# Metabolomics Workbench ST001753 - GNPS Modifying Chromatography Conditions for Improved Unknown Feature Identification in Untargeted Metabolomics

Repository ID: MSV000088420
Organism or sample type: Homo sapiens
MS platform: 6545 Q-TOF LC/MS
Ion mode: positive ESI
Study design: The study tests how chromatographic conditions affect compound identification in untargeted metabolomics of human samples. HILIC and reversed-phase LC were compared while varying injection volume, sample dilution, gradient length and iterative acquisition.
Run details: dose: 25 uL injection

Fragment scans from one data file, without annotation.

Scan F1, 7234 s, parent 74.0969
#Ion m/z;Rel. Int. %
46.066;100.0
44.050;28.9
74.096;21.6
58.065;2.9
45.058;2.4
42.034;2.2

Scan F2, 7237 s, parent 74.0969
#Ion m/z;Rel. Int. %
46.066;100.0
44.050;33.6
74.097;16.8
45.058;3.7
58.065;1.2
42.033;1.1

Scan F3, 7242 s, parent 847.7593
#Ion m/z;Rel. Int. %
576.505;100.0
548.475;58.1
575.503;37.5
547.473;26.3
46.066;25.5
847.755;22.7
549.481;8.0
577.507;6.3
830.723;4.6
95.086;2.6
123.117;2.5
124.119;2.3
574.482;2.1
83.085;2.1
602.518;2.0
121.100;1.9
339.292;1.8
97.101;1.7
604.527;1.5
238.224;1.5
45.046;1.5
573.489;1.4
149.134;1.4
576.725;1.4
237.217;1.3
729.681;1.2
551.493;1.1
547.392;1.1

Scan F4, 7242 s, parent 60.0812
#Ion m/z;Rel. Int. %
44.050;100.0
45.058;19.9
60.080;11.7
43.029;3.8
43.018;2.5

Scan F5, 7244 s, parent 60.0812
#Ion m/z;Rel. Int. %
44.050;100.0
45.058;25.3
60.081;20.0
45.020;3.1
43.031;1.4
44.075;1.3

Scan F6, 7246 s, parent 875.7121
#Ion m/z;Rel. Int. %
875.708;100.0
46.066;50.9
47.069;4.2
619.458;1.5
604.506;0.8
67.055;0.7
74.095;0.6
549.490;0.6
597.488;0.6
567.018;0.5

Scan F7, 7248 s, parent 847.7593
#Ion m/z;Rel. Int. %
576.505;100.0
548.473;69.8
575.502;37.5
547.472;32.4
847.753;31.8
46.066;17.4
577.511;8.6
604.540;7.8
549.481;7.2
830.731;3.3
550.495;3.2
81.071;2.4
602.520;2.3
237.221;2.2
312.258;2.0
603.528;1.9
574.485;1.8
83.086;1.8
97.100;1.7
265.252;1.6
812.717;1.2
339.282;1.1
573.494;1.1
95.084;1.1
311.262;1.1

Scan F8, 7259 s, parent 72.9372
#Ion m/z;Rel. Int. %
72.937;100.0
55.934;79.8
45.033;23.8
56.050;13.5
45.047;9.4
42.033;5.4
43.020;3.7
44.013;3.6
56.205;1.9
55.991;1.6
58.065;1.6
57.034;1.3
48.051;1.1

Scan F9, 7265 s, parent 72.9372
#Ion m/z;Rel. Int. %
72.937;100.0
55.935;81.5
45.034;36.7
43.018;34.1
57.056;15.9
44.051;5.2
42.033;4.9
42.161;2.3
41.038;2.3
44.996;1.4
45.064;1.0

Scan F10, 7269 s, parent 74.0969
#Ion m/z;Rel. Int. %
46.066;100.0
44.050;30.7
74.097;19.5
45.058;2.7

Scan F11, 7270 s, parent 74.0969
#Ion m/z;Rel. Int. %
46.066;100.0
74.096;29.2
44.050;29.1
45.058;5.7

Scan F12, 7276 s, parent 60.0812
#Ion m/z;Rel. Int. %
44.050;100.0
45.057;29.6
60.081;15.3
43.018;3.1
43.041;2.1
42.034;1.7
43.028;1.4

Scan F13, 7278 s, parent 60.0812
#Ion m/z;Rel. Int. %
44.050;100.0
45.058;32.8
60.081;10.7
44.184;1.4

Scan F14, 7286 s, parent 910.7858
#Ion m/z;Rel. Int. %
910.781;100.0
264.257;5.3
46.066;4.3
69.045;4.3
576.504;4.0
149.122;3.7
293.280;3.6
341.294;3.1
347.307;3.1
880.868;3.1
733.275;3.0
327.288;2.9
201.166;2.7
601.498;2.5
219.163;2.5
577.501;2.2
879.722;2.2
601.746;2.1
600.505;2.1
892.850;2.1
894.758;2.1
880.764;2.0
612.501;2.0
637.498;2.0
614.483;1.9
597.478;1.9
579.522;1.8
549.487;1.8

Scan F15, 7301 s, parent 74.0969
#Ion m/z;Rel. Int. %
46.065;100.0
44.050;30.7
74.097;20.4
45.057;4.8
56.936;1.9
42.034;1.4

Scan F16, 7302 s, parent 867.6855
#Ion m/z;Rel. Int. %
867.683;100.0
158.826;2.3
319.223;2.0
636.739;1.5
512.041;1.3
732.928;1.2
145.104;1.0
552.505;0.7
865.865;0.6
430.384;0.5

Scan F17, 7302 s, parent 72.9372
#Ion m/z;Rel. Int. %
55.934;100.0
72.937;93.4
45.034;13.7
58.066;10.2
46.066;9.2
58.041;5.7
57.058;5.2
55.956;4.3
44.050;3.6

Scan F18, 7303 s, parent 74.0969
#Ion m/z;Rel. Int. %
46.066;100.0
44.050;31.3
74.097;14.5
45.058;4.4

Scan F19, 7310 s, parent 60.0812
#Ion m/z;Rel. Int. %
44.050;100.0
45.058;24.9
60.081;10.4
43.018;9.9
43.029;3.5

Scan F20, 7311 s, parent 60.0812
#Ion m/z;Rel. Int. %
44.050;100.0
45.058;43.3
60.081;16.6
43.019;4.5

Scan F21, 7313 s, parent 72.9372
#Ion m/z;Rel. Int. %
72.937;100.0
55.934;68.2
42.035;18.5
44.050;18.2
43.018;9.5
45.034;6.7
44.012;5.9
46.065;5.3
56.621;4.1
56.113;1.8

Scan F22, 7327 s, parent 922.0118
#Ion m/z;Rel. Int. %
922.007;100.0
576.505;28.5
575.500;17.5
648.503;7.4
904.742;5.1
624.506;5.0
577.508;4.0
311.236;3.8
57.070;2.7
647.505;2.5
623.499;2.2
649.510;1.9
312.239;1.8
81.071;1.8
905.744;1.6
313.271;1.5
121.101;1.3
203.179;1.2
293.227;1.2
85.100;1.1
337.273;1.1
338.279;1.1
71.085;1.0
67.054;1.0
574.487;0.9
626.514;0.9
201.125;0.9
213.163;0.9

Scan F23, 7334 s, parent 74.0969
#Ion m/z;Rel. Int. %
46.065;100.0
44.050;29.8
74.096;25.9
45.058;3.9
42.036;1.3
45.033;1.0

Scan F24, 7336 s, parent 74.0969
#Ion m/z;Rel. Int. %
46.065;100.0
44.050;36.4
74.097;25.8
45.058;2.3
42.033;1.2

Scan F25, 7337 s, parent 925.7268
#Ion m/z;Rel. Int. %
925.723;100.0
46.066;46.5
47.070;1.7
647.495;0.8
93.068;0.8
95.083;0.6
301.250;0.6
575.510;0.6
907.865;0.6
197.074;0.6
468.380;0.6
246.228;0.6
861.295;0.6
579.510;0.6
645.483;0.5
85.062;0.5

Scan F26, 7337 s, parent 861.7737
#Ion m/z;Rel. Int. %
861.772;100.0
46.065;10.0
601.516;5.6
694.560;3.7
462.872;3.7
617.509;3.6
547.480;3.2
843.816;3.2
573.481;2.6
431.283;2.3
830.710;2.1
846.114;2.0
719.169;2.0
585.458;2.0
379.704;1.9
726.817;1.6
826.681;1.5
390.479;1.5
843.767;1.2
618.772;1.2
844.968;1.2
820.974;1.2
579.595;1.2
576.501;1.1
798.116;1.1
550.499;1.1
826.520;1.1
549.471;1.0

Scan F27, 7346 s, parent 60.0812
#Ion m/z;Rel. Int. %
44.050;100.0
45.058;23.8
60.081;8.7
43.018;3.7
43.029;2.7

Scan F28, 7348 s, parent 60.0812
#Ion m/z;Rel. Int. %
44.050;100.0
45.057;28.0
60.081;13.0
43.018;8.2
43.029;2.3

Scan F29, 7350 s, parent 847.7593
#Ion m/z;Rel. Int. %
550.490;100.0
576.505;80.3
574.490;75.0
847.755;62.5
549.487;52.7
548.476;42.2
575.501;37.5
573.486;36.5
602.522;32.2
547.472;16.2
601.518;11.5
830.727;11.4
263.237;10.4
577.512;7.3
551.496;6.7
578.524;5.1
264.238;4.7
237.222;4.5
603.527;4.4
245.224;4.2
57.071;3.3
95.085;3.2
604.537;2.9
109.100;2.8
81.069;2.7
83.086;2.3
123.116;2.2
313.274;2.1

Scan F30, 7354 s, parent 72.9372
#Ion m/z;Rel. Int. %
72.937;100.0
55.935;81.9
56.049;16.3
42.034;14.7
43.038;8.8
44.049;6.3
46.065;4.6
44.996;3.9
45.015;1.7
43.001;1.6
55.964;1.6

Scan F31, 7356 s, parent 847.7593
#Ion m/z;Rel. Int. %
550.490;100.0
574.491;77.9
576.506;72.1
847.756;64.8
549.487;54.9
548.475;35.9
575.500;34.1
573.487;32.7
602.521;32.3
547.470;20.7
601.519;14.1
830.730;13.8
577.514;11.6
578.519;8.0
551.493;7.9
263.237;7.8
264.241;3.7
603.529;3.6
95.085;3.5
604.536;3.1
46.065;2.8
67.054;2.8
81.070;2.8
245.224;2.7
812.713;2.5
71.085;2.5
109.101;2.4
235.206;2.3

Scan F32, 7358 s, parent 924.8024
#Ion m/z;Rel. Int. %
46.065;100.0
924.799;10.5
578.513;1.4
577.506;1.1

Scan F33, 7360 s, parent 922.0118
#Ion m/z;Rel. Int. %
922.009;100.0
576.505;31.8
575.502;18.4
648.503;9.1
311.236;7.0
904.745;5.7
624.508;5.3
647.501;4.5
623.503;3.8
312.238;3.6
577.509;3.5
294.230;3.5
293.226;2.6
69.069;2.0
338.277;1.7
313.274;1.6
600.504;1.5
649.504;1.5
227.180;1.4
337.276;1.4
157.100;1.4
905.740;1.3
71.086;1.2
95.085;1.2
133.101;1.1
109.103;1.1
81.069;1.1
197.128;1.1

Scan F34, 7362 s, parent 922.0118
#Ion m/z;Rel. Int. %
922.008;100.0
576.505;27.9
575.502;18.5
648.505;6.6
624.504;6.5
577.508;5.5
904.739;5.5
311.236;5.0
312.242;4.4
647.505;3.1
649.507;2.5
313.273;2.4
81.070;2.0
623.502;1.9
293.226;1.5
95.085;1.3
905.748;1.3
600.507;1.3
121.100;1.3
625.508;1.2
294.230;1.2
211.148;1.2
131.085;1.1
149.131;1.1
314.278;1.1
141.068;1.0
337.275;1.0
175.147;0.9

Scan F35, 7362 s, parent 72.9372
#Ion m/z;Rel. Int. %
72.937;100.0
55.934;77.1
43.018;14.7
45.034;10.0
44.050;7.2
57.057;3.2
42.999;2.0

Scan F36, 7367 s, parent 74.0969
#Ion m/z;Rel. Int. %
46.065;100.0
44.050;34.0
74.097;20.5
45.057;3.1
42.033;1.5

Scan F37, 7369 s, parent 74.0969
#Ion m/z;Rel. Int. %
46.065;100.0
44.050;36.8
74.096;22.4
45.058;4.9

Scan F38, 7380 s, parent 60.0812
#Ion m/z;Rel. Int. %
44.050;100.0
45.057;32.4
60.081;11.3
43.018;10.7
43.029;5.1

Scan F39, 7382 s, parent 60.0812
#Ion m/z;Rel. Int. %
44.050;100.0
45.058;37.8
60.081;11.7

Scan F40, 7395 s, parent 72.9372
#Ion m/z;Rel. Int. %
55.935;100.0
72.937;68.3
43.019;16.1
45.034;15.5
44.049;9.6
58.063;7.8
57.049;6.8
43.035;6.7
42.034;6.5
56.374;1.6

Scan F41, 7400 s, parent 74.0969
#Ion m/z;Rel. Int. %
46.065;100.0
44.050;38.7
74.096;22.3
45.058;12.5

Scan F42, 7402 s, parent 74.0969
#Ion m/z;Rel. Int. %
46.066;100.0
44.050;33.1
74.096;15.1
45.057;7.4
56.049;1.2
58.065;1.1

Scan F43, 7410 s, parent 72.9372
#Ion m/z;Rel. Int. %
72.937;100.0
55.935;93.0
43.018;23.8
45.034;17.4
44.049;13.3
42.035;11.8
41.039;7.5
42.564;4.1
45.215;1.3
43.039;1.2
42.060;1.0

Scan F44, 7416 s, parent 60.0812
#Ion m/z;Rel. Int. %
44.050;100.0
45.058;43.5
60.081;15.8
43.019;7.8
42.033;1.3

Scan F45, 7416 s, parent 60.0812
#Ion m/z;Rel. Int. %
44.050;100.0
45.058;37.3
60.081;20.8
43.030;6.9
42.034;5.1
43.018;1.8

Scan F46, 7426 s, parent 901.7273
#Ion m/z;Rel. Int. %
901.724;100.0
46.065;18.2
597.480;2.1
647.503;2.0
74.097;1.7
47.066;1.7
91.054;0.8
571.465;0.8
72.081;0.7
93.070;0.7
627.591;0.6
179.143;0.5

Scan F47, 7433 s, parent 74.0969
#Ion m/z;Rel. Int. %
46.065;100.0
44.050;25.8
74.096;19.9
45.058;6.6
58.066;2.3
42.035;2.1

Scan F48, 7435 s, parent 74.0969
#Ion m/z;Rel. Int. %
46.065;100.0
44.050;44.4
74.096;24.0
45.057;8.3
58.029;1.7
58.065;1.6

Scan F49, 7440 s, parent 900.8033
#Ion m/z;Rel. Int. %
46.066;100.0
900.797;11.2

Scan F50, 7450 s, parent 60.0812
#Ion m/z;Rel. Int. %
44.050;100.0
45.058;40.7
60.081;15.0
42.033;2.9
41.038;1.6
43.019;1.3

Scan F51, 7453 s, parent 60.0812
#Ion m/z;Rel. Int. %
44.050;100.0
45.058;27.0
60.081;13.0
43.054;1.6
